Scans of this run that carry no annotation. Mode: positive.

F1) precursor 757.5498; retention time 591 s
757.5474; 30 | 678.4928; 17 | 677.4830; 24 | 510.2946; 18 | 509.2984; 38 | 341.1110; 10 | 339.0883; 13 | 289.0044; 16 | 274.9973; 9 | 274.0086; 9 | 273.0096; 18 | 270.9952; 41 | 258.0126; 12 | 257.0102; 42 | 255.9997; 13 | 254.9984; 100 | 252.9831; 9 | 240.9891; 12 | 238.9986; 11 | 228.9996; 11 | 213.0082; 11 | 209.0119; 9

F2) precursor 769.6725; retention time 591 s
769.6735; 100 | 267.0918; 4 | 247.0129; 11 | 232.9972; 12 | 230.9981; 6 | 229.9997; 8 | 229.0015; 31 | 216.9991; 3 | 214.9868; 22 | 214.0050; 5 | 213.0069; 32 | 210.9912; 9 | 199.9925; 3 | 198.9921; 12 | 198.0141; 3 | 197.0111; 44 | 196.9771; 7 | 194.9972; 13 | 182.9963; 5 | 180.9837; 8 | 178.9998; 9 | 164.9829; 6

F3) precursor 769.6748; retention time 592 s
769.6734; 100 | 249.0024; 4 | 247.0123; 12 | 232.9985; 8 | 231.0041; 5 | 230.0029; 7 | 229.0008; 38 | 216.9983; 6 | 215.9858; 7 | 214.9864; 24 | 214.0076; 9 | 213.0059; 31 | 210.9891; 11 | 198.9913; 24 | 198.0125; 9 | 197.0105; 38 | 196.9738; 13 | 194.9960; 23 | 182.9957; 4 | 180.9796; 9 | 179.0006; 4 | 164.9867; 8

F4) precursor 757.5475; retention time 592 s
757.5466; 17 | 678.4946; 17 | 677.4846; 21 | 510.3033; 8 | 509.2971; 14 | 342.0899; 9 | 340.0854; 6 | 289.0024; 8 | 273.0088; 14 | 270.9932; 26 | 268.9826; 9 | 258.0102; 13 | 257.0184; 19 | 256.9919; 10 | 255.9993; 9 | 254.9997; 100 | 252.9838; 9 | 240.9819; 9 | 239.0140; 14 | 228.9977; 7 | 214.9893; 10 | 179.0039; 13

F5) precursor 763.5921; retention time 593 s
602.4919; 67 | 601.4840; 100 | 434.3031; 22 | 433.2943; 41 | 281.1086; 21 | 256.9981; 39 | 254.9985; 32 | 247.0139; 56 | 240.9853; 21 | 231.0168; 30 | 229.0030; 66 | 214.9850; 58 | 214.0037; 24 | 213.0068; 87 | 210.9900; 25 | 198.9909; 31 | 198.0130; 20 | 197.0125; 83 | 194.9972; 42 | 180.9815; 25 | 179.0017; 36 | 164.9847; 22

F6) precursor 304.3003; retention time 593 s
304.3049; 100 | 302.3044; 32 | 301.0674; 7 | 264.0971; 6 | 217.1343; 5 | 217.0148; 10 | 212.2376; 12 | 106.0862; 8 | 99.0426; 8 | 92.0590; 8 | 91.0529; 58 | 80.0554; 8

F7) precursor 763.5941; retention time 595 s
747.5670; 11 | 745.5827; 9 | 677.4860; 10 | 603.4890; 18 | 602.4926; 40 | 601.4853; 100 | 434.3025; 15 | 433.3015; 44 | 270.9953; 10 | 256.9988; 8 | 254.9988; 22 | 240.9812; 10 | 229.0005; 42 | 214.9850; 26 | 213.0069; 30 | 210.9936; 15 | 198.9905; 20 | 197.0128; 27 | 196.9714; 9 | 194.9954; 17 | 179.0008; 15 | 164.9883; 10

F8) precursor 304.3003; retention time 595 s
304.3032; 100 | 302.3132; 3 | 275.1575; 3 | 233.0948; 4 | 218.1306; 6 | 213.2399; 5 | 212.2404; 9 | 194.0941; 3 | 189.0098; 3 | 91.0532; 18

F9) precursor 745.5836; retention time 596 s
745.5789; 54 | 679.4890; 13 | 678.4871; 36 | 677.4841; 65 | 663.4708; 15 | 510.3020; 16 | 509.2986; 37 | 425.2014; 21 | 325.0785; 14 | 274.9889; 24 | 270.9939; 27 | 258.9913; 22 | 257.0142; 24 | 256.9796; 42 | 254.9997; 79 | 254.9670; 17 | 242.9960; 30 | 241.9845; 27 | 240.9831; 100 | 239.0036; 20 | 238.9686; 17 | 224.9875; 27

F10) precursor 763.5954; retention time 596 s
603.4849; 21 | 602.4879; 80 | 601.4867; 100 | 433.2980; 77 | 281.1052; 16 | 267.0876; 15 | 255.0005; 48 | 247.0120; 35 | 240.9834; 48 | 238.9666; 15 | 232.9954; 31 | 230.0023; 21 | 229.0008; 74 | 214.9875; 42 | 213.0063; 89 | 210.9927; 16 | 198.9936; 22 | 197.0114; 76 | 196.9775; 25 | 194.9957; 40 | 180.9788; 20 | 179.0020; 38

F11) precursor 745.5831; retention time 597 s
745.5833; 71 | 679.4926; 16 | 678.4889; 24 | 677.4880; 53 | 509.2944; 30 | 289.0044; 14 | 274.9937; 19 | 273.0076; 15 | 270.9911; 21 | 258.9919; 29 | 257.9812; 17 | 257.0167; 23 | 256.9802; 52 | 255.9946; 22 | 254.9996; 71 | 254.9656; 22 | 242.9953; 32 | 241.9840; 19 | 240.9834; 100 | 239.0018; 21 | 238.9703; 20 | 224.9888; 30

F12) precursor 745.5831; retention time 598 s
745.5878; 57 | 679.4894; 17 | 678.4828; 26 | 677.4883; 38 | 663.4763; 15 | 509.2936; 20 | 495.2834; 14 | 425.2043; 13 | 325.0773; 21 | 274.9856; 16 | 270.9900; 16 | 258.9946; 21 | 257.0110; 15 | 256.9772; 31 | 255.9981; 13 | 254.9999; 55 | 254.9603; 18 | 242.9989; 20 | 241.9837; 21 | 240.9842; 100 | 238.9688; 25 | 224.9893; 15

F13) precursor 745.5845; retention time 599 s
745.5849; 62 | 679.4699; 23 | 677.4929; 50 | 661.4457; 19 | 509.2932; 36 | 426.2063; 23 | 423.1907; 21 | 325.0787; 20 | 274.9905; 32 | 273.0045; 17 | 270.9927; 41 | 258.9875; 24 | 256.9807; 36 | 255.9969; 31 | 254.9978; 100 | 254.9641; 45 | 252.9808; 16 | 242.9971; 36 | 241.9833; 33 | 240.9843; 90 | 239.0037; 23 | 238.9710; 16

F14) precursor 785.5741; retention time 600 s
785.5776; 100 | 783.1769; 3 | 746.5997; 4 | 603.4922; 6 | 602.5612; 3 | 602.4980; 6 | 601.4905; 9 | 446.8943; 5 | 290.0054; 3 | 255.9842; 4 | 233.9921; 3 | 231.0070; 4 | 230.0043; 5 | 229.0053; 17 | 226.9507; 9 | 214.9897; 4 | 199.0090; 6 | 198.0123; 6 | 197.0110; 4 | 182.9888; 4 | 179.0015; 4 | 90.9769; 4

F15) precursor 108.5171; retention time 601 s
107.0144; 10 | 106.0151; 32 | 105.0147; 12 | 99.9501; 3 | 98.9552; 3 | 98.0107; 23 | 97.0099; 31 | 96.0545; 2 | 96.0088; 100 | 95.0120; 27 | 93.9536; 3 | 93.0221; 2 | 91.0097; 2 | 89.9299; 2 | 89.0055; 5 | 88.9485; 3 | 88.0055; 4 | 87.0887; 4 | 87.0039; 88 | 86.0061; 21 | 82.9962; 2 | 78.0023; 5

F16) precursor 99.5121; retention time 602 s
98.0074; 33 | 97.0090; 100 | 96.0091; 10 | 92.9475; 2 | 89.0017; 9 | 88.0041; 34 | 87.0038; 9 | 78.9985; 3

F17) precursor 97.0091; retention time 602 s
97.0080; 99 | 95.0099; 18 | 94.0112; 9 | 90.9459; 6 | 88.0052; 9 | 87.0033; 100 | 86.0058; 23 | 85.0065; 7 | 77.9974; 19 | 77.9345; 3 | 74.9352; 6

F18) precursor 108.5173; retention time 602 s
107.0146; 7 | 106.0146; 14 | 105.0147; 19 | 98.0131; 31 | 97.0089; 17 | 96.0088; 92 | 95.0309; 3 | 95.0112; 13 | 90.9473; 3 | 89.0015; 6 | 88.0041; 4 | 87.0039; 100 | 86.0054; 19 | 77.9981; 5

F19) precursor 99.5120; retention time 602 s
98.0066; 23 | 97.0089; 100 | 96.0089; 23 | 92.9464; 3 | 89.0016; 8 | 88.0231; 3 | 88.0039; 25 | 87.0038; 18

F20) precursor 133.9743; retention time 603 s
133.9751; 60 | 126.9697; 6 | 125.9320; 5 | 123.9632; 11 | 119.0078; 5 | 118.9647; 5 | 116.9689; 4 | 115.9641; 100 | 114.9560; 8 | 110.9582; 4 | 110.0152; 14 | 108.0116; 10 | 106.9651; 4 | 102.9420; 12 | 99.0059; 10 | 93.9607; 6 | 92.9464; 16 | 91.9611; 5 | 89.9996; 7 | 84.9594; 18 | 83.9271; 5 | 74.9364; 17

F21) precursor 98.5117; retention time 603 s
97.0089; 78 | 96.0089; 97 | 92.9461; 2 | 90.9464; 3 | 88.0045; 27 | 87.0039; 100 | 86.0073; 3 | 78.9966; 2 | 77.9967; 6

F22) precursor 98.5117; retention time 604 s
97.0086; 35 | 96.0089; 100 | 95.0112; 6 | 90.9476; 3 | 88.0226; 5 | 88.0044; 8 | 87.0039; 73 | 86.0059; 5 | 77.9983; 5

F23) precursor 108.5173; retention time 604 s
107.0173; 4 | 106.0129; 3 | 105.0141; 15 | 98.0124; 4 | 97.0086; 3 | 96.0090; 82 | 95.0113; 18 | 90.9479; 5 | 87.0035; 100 | 86.0060; 21 | 77.9996; 8

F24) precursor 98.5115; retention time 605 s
97.0091; 19 | 96.0088; 100 | 95.0113; 6 | 90.9449; 2 | 88.0226; 3 | 88.0043; 6 | 87.0034; 97 | 86.0060; 7 | 77.9982; 5

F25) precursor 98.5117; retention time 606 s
97.0095; 14 | 96.0090; 100 | 95.0111; 4 | 90.9464; 3 | 88.0031; 4 | 87.0036; 93 | 86.0062; 4 | 77.9978; 5

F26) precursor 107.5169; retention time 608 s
106.0139; 5 | 105.0116; 6 | 104.0160; 13 | 102.0266; 6 | 97.9519; 5 | 97.0114; 8 | 96.0108; 18 | 95.0118; 62 | 94.9916; 2 | 94.0115; 7 | 93.0193; 12 | 90.9469; 4 | 90.9023; 7 | 89.9416; 5 | 88.9301; 13 | 88.0223; 5 | 87.0017; 16 | 86.0845; 5 | 86.0058; 100 | 84.0135; 14 | 81.9967; 5

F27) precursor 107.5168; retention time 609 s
106.0123; 5 | 105.0126; 5 | 104.0169; 20 | 102.0211; 5 | 98.0144; 10 | 97.0116; 10 | 96.0296; 10 | 96.0074; 23 | 95.0115; 100 | 93.0195; 48 | 87.0053; 56 | 86.9791; 11 | 86.0059; 83 | 77.0002; 9 | 76.9556; 5

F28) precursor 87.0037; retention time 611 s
87.0038; 100 | 85.0046; 13 | 84.0107; 6 | 77.0030; 18

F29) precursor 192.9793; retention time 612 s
192.9792; 52 | 183.1091; 8 | 182.9984; 6 | 170.9747; 15 | 168.9479; 29 | 167.0269; 6 | 165.9768; 7 | 164.9828; 100 | 163.9690; 7 | 162.9622; 7 | 159.0221; 8 | 157.0462; 6 | 156.0357; 7 | 148.9862; 42 | 141.9718; 9 | 138.9429; 6 | 134.9776; 6 | 131.9625; 5 | 123.9684; 5 | 118.9383; 7 | 108.9581; 11 | 90.9470; 15

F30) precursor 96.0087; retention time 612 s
96.0055; 34 | 94.0113; 38 | 93.0201; 59 | 90.9608; 22 | 87.0034; 100 | 86.0055; 95 | 84.0143; 94 | 74.9997; 41 | 74.9726; 27

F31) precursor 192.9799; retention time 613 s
192.9801; 48 | 189.0141; 9 | 178.9553; 7 | 171.1577; 8 | 170.9720; 7 | 168.9804; 6 | 168.9255; 9 | 166.9737; 9 | 164.9852; 100 | 150.9723; 15 | 148.9926; 22 | 148.9560; 7 | 140.9893; 6 | 136.9535; 8 | 135.0424; 6 | 116.9620; 8 | 108.9563; 7 | 102.9470; 18 | 100.9420; 8 | 90.9481; 8 | 89.9385; 9 | 81.0691; 7

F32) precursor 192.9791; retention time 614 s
192.9789; 58 | 170.9728; 29 | 168.9409; 16 | 166.9651; 9 | 165.9847; 12 | 164.9848; 100 | 163.9899; 10 | 162.9672; 9 | 155.9792; 8 | 151.9739; 9 | 150.9623; 8 | 148.9832; 10 | 146.9717; 8 | 144.9577; 10 | 137.9669; 8 | 135.0500; 11 | 133.9716; 8 | 132.9474; 10 | 131.9704; 8 | 125.9658; 14 | 121.0288; 8 | 108.9574; 8

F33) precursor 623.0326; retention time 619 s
623.0333; 100 | 558.0156; 43 | 540.0064; 53 | 477.9894; 54 | 475.9898; 56 | 455.9903; 25 | 415.9734; 22 | 413.9735; 37 | 393.9735; 40 | 373.9619; 22 | 331.9569; 47 | 290.9302; 25 | 285.9499; 35 | 269.9327; 33 | 265.9464; 32 | 247.9338; 38 | 246.9203; 50 | 245.9354; 85 | 243.9415; 80 | 227.9247; 24 | 225.9326; 23 | 204.9721; 21

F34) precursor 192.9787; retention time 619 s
192.9820; 39 | 182.9982; 11 | 180.9812; 8 | 171.0076; 9 | 170.9640; 12 | 168.9607; 11 | 167.0086; 7 | 164.9848; 100 | 163.9724; 14 | 162.9598; 10 | 154.9657; 8 | 153.9301; 10 | 150.9717; 8 | 148.9829; 12 | 147.0290; 7 | 141.9736; 12 | 136.9543; 8 | 135.0462; 7 | 134.9764; 10 | 125.9550; 9 | 100.9683; 8 | 100.9429; 18

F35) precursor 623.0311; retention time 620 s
623.0312; 100 | 558.0177; 30 | 540.0050; 38 | 477.9895; 30 | 475.9857; 26 | 455.9878; 21 | 413.9765; 33 | 411.9808; 16 | 393.9702; 36 | 331.9530; 25 | 289.9425; 16 | 287.9487; 21 | 285.9495; 20 | 269.9338; 16 | 267.9425; 19 | 248.9164; 14 | 247.9321; 31 | 246.9239; 18 | 245.9370; 80 | 243.9405; 38 | 241.9479; 14 | 228.9098; 16

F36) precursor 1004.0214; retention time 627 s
944.9898; 18 | 943.9901; 100 | 870.6583; 6 | 746.0916; 7 | 740.5756; 6 | 729.2668; 8 | 718.5431; 8 | 713.4567; 10 | 701.1697; 8 | 690.1217; 7 | 685.7088; 9 | 629.2773; 8 | 579.0977; 6 | 546.7625; 7 | 523.7524; 7 | 512.3248; 9 | 504.1251; 9 | 478.7435; 6 | 455.8132; 6 | 375.9344; 6 | 249.8456; 7 | 152.0685; 6

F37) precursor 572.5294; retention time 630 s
536.9960; 21 | 533.4498; 13 | 528.0134; 13 | 527.0078; 20 | 526.5085; 100 | 474.2650; 12 | 456.8395; 14 | 415.1621; 17 | 377.8220; 18 | 347.8999; 14 | 327.1153; 16 | 321.9239; 15 | 314.7901; 15 | 296.9714; 18 | 258.9806; 14 | 247.9439; 19 | 247.0562; 12 | 241.9267; 13 | 229.8538; 13 | 182.9955; 15 | 167.0149; 12 | 164.9844; 70

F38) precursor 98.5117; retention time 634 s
96.0085; 96 | 87.0035; 100 | 77.9984; 5

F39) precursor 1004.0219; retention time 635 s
945.0132; 15 | 943.9875; 100 | 943.9098; 8 | 867.9419; 7 | 803.7097; 10 | 791.5507; 6 | 774.8384; 7 | 702.7903; 8 | 678.0016; 7 | 663.1953; 9 | 622.0050; 9 | 600.7355; 8 | 573.5745; 7 | 555.6569; 9 | 551.6116; 12 | 538.9328; 9 | 529.2978; 6 | 523.9511; 6 | 495.6729; 6 | 475.9750; 7 | 385.2354; 7 | 357.8344; 8

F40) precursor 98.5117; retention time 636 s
97.0097; 9 | 96.0086; 100 | 95.0117; 4 | 90.9475; 7 | 88.0817; 3 | 88.0221; 2 | 87.0042; 74 | 79.0167; 5 | 77.9951; 5

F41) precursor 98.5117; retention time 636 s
96.0093; 100 | 95.0110; 3 | 90.9484; 7 | 88.0238; 7 | 87.0039; 89 | 86.0032; 2 | 77.9997; 4 | 77.0019; 2

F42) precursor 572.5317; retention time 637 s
547.9863; 19 | 538.0025; 22 | 528.4867; 21 | 527.5258; 13 | 526.5068; 100 | 495.2847; 12 | 433.9324; 16 | 430.2708; 14 | 384.8849; 14 | 378.4625; 16 | 308.9180; 15 | 255.0163; 13 | 246.9240; 15 | 241.9958; 12 | 229.9165; 19 | 226.0418; 12 | 182.8261; 14 | 164.9866; 18 | 157.9739; 13 | 149.0127; 31 | 118.9677; 12 | 98.9754; 13

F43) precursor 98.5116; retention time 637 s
96.0089; 100 | 95.9432; 2 | 88.0200; 4 | 87.0041; 64 | 86.0053; 2

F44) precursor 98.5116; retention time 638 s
97.0076; 3 | 96.0086; 100 | 95.1217; 2 | 95.0119; 5 | 90.9451; 2 | 88.0220; 5 | 88.0043; 2 | 87.0038; 80 | 86.0054; 5 | 79.0169; 3 | 79.0031; 2 | 77.9960; 5

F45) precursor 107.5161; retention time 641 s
105.0152; 15 | 98.9541; 15 | 97.0041; 22 | 95.0107; 45 | 94.1180; 5 | 94.0585; 7 | 93.9157; 13 | 93.0188; 58 | 90.9472; 10 | 90.9059; 16 | 88.9338; 15 | 86.0063; 100 | 81.0300; 9 | 80.0117; 22

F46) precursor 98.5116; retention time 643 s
96.0082; 91 | 91.0118; 7 | 90.9476; 9 | 88.0011; 7 | 87.0755; 7 | 87.0384; 8 | 87.0031; 100 | 79.0202; 3

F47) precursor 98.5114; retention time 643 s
97.0082; 8 | 96.0088; 100 | 95.0131; 3 | 92.0921; 6 | 87.0036; 69 | 77.9980; 6

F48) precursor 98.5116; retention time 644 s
97.0069; 6 | 96.0078; 89 | 88.0195; 3 | 88.0043; 6 | 87.0038; 100 | 86.0059; 5 | 82.0663; 4 | 80.9845; 3 | 77.9972; 5

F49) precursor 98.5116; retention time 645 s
96.0090; 97 | 95.0086; 15 | 90.9468; 15 | 87.0035; 100 | 86.0090; 14 | 82.9977; 8 | 77.9991; 14 | 74.9345; 5

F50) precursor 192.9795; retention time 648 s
192.9793; 31 | 189.8738; 7 | 168.9492; 14 | 168.9165; 10 | 166.9919; 16 | 165.9843; 17 | 164.9844; 100 | 152.9667; 9 | 151.9758; 20 | 138.0652; 11 | 136.9496; 23 | 135.0447; 10 | 134.9735; 8 | 128.9469; 13 | 125.9605; 10 | 115.9524; 6 | 107.0111; 8 | 106.9426; 8 | 102.9471; 6 | 90.9475; 8 | 89.9371; 6 | 82.9325; 12

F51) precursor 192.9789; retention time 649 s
192.9792; 45 | 181.9512; 17 | 170.9722; 35 | 168.9209; 11 | 164.9859; 100 | 163.9779; 12 | 152.9725; 11 | 151.9794; 10 | 148.9853; 34 | 148.9480; 9 | 147.0312; 10 | 141.9859; 11 | 136.9513; 16 | 136.0390; 10 | 134.9542; 9 | 132.9547; 18 | 118.9414; 10 | 116.9641; 10 | 115.9593; 13 | 107.0518; 11 | 86.9771; 15 | 75.0100; 13

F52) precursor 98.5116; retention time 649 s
97.0109; 5 | 96.0092; 100 | 90.9471; 3 | 87.0037; 39 | 86.0052; 13 | 79.0352; 4

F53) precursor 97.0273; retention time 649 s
95.0105; 8 | 90.9501; 7 | 87.0034; 100 | 86.0424; 10 | 86.0057; 16

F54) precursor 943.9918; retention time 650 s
943.9891; 100 | 831.2745; 5 | 809.0742; 4 | 793.4752; 6 | 742.8940; 6 | 727.4887; 7 | 714.2208; 5 | 677.9946; 9 | 645.1951; 5 | 642.6832; 4 | 624.7781; 5 | 604.7144; 6 | 602.7903; 6 | 600.6237; 5 | 565.7737; 4 | 534.6611; 5 | 524.6481; 4 | 492.8584; 4 | 445.3971; 6 | 443.7320; 6 | 384.7316; 4 | 270.8989; 5

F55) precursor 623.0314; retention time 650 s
623.0311; 100 | 558.0188; 32 | 540.0060; 68 | 477.9944; 34 | 475.9943; 49 | 455.9861; 26 | 415.9691; 26 | 413.9741; 26 | 393.9705; 58 | 331.9536; 39 | 311.9504; 18 | 290.9225; 17 | 289.9406; 24 | 288.9300; 27 | 274.9326; 20 | 247.9338; 49 | 246.9222; 63 | 245.9390; 78 | 244.9238; 23 | 243.9409; 36 | 212.9163; 25 | 182.9689; 29

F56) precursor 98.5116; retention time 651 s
97.0034; 8 | 96.0097; 53 | 95.0109; 6 | 87.0838; 7 | 87.0035; 100 | 86.0054; 5

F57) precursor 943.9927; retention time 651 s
943.9900; 100 | 894.1467; 5 | 776.7068; 4 | 764.6874; 4 | 699.0959; 4 | 690.8796; 6 | 625.4775; 5 | 623.0059; 10 | 613.7439; 5 | 599.1049; 5 | 598.5805; 4 | 582.3511; 6 | 525.6347; 4 | 506.4355; 4 | 505.2715; 5 | 441.8398; 4 | 420.8437; 6 | 420.7821; 12 | 400.8755; 4 | 386.9413; 5 | 343.8152; 6 | 343.7906; 4

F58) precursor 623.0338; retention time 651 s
623.0358; 100 | 558.0119; 32 | 540.0089; 75 | 477.9926; 35 | 475.9949; 39 | 455.9860; 32 | 415.9717; 28 | 413.9758; 23 | 393.9680; 34 | 351.9647; 25 | 331.9559; 49 | 289.9436; 23 | 287.9484; 24 | 269.9345; 23 | 267.9413; 23 | 248.9188; 31 | 247.9326; 39 | 246.9207; 29 | 245.9377; 70 | 244.9230; 22 | 243.9424; 37 | 212.9139; 27

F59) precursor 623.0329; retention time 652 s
623.0322; 100 | 558.0209; 31 | 540.0031; 77 | 477.9849; 57 | 475.9998; 30 | 455.9838; 24 | 413.9759; 35 | 395.9612; 31 | 331.9536; 46 | 329.9570; 34 | 289.9488; 20 | 287.9461; 32 | 285.9521; 27 | 269.9362; 22 | 267.9454; 26 | 247.9320; 47 | 246.9214; 58 | 245.9362; 77 | 244.9262; 24 | 243.9395; 63 | 227.9198; 22 | 212.9147; 60

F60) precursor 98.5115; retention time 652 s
96.0094; 82 | 95.8908; 3 | 95.0115; 7 | 90.9469; 5 | 87.0040; 100 | 77.9994; 12

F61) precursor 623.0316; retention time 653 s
623.0315; 100 | 558.0163; 39 | 540.0055; 70 | 477.9902; 27 | 476.0002; 30 | 455.9868; 38 | 413.9759; 46 | 393.9708; 46 | 351.9587; 25 | 333.9441; 22 | 331.9514; 31 | 309.9546; 21 | 288.9316; 21 | 287.9525; 40 | 267.9411; 37 | 247.9348; 45 | 246.9201; 23 | 245.9366; 84 | 244.9222; 24 | 243.9430; 24 | 229.9236; 22 | 212.9140; 41

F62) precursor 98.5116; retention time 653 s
97.0102; 6 | 96.0082; 100 | 95.0127; 3 | 91.9996; 6 | 90.9444; 10 | 87.1124; 6 | 87.0041; 86 | 86.0031; 6 | 77.9969; 5

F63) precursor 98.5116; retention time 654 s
96.1295; 2 | 96.0086; 100 | 95.0525; 5 | 95.0062; 6 | 88.0061; 7 | 87.0031; 43 | 86.0061; 10 | 77.9964; 8

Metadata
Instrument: maXis 4G
This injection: run type: blank
Project: AMG Bloom Attack
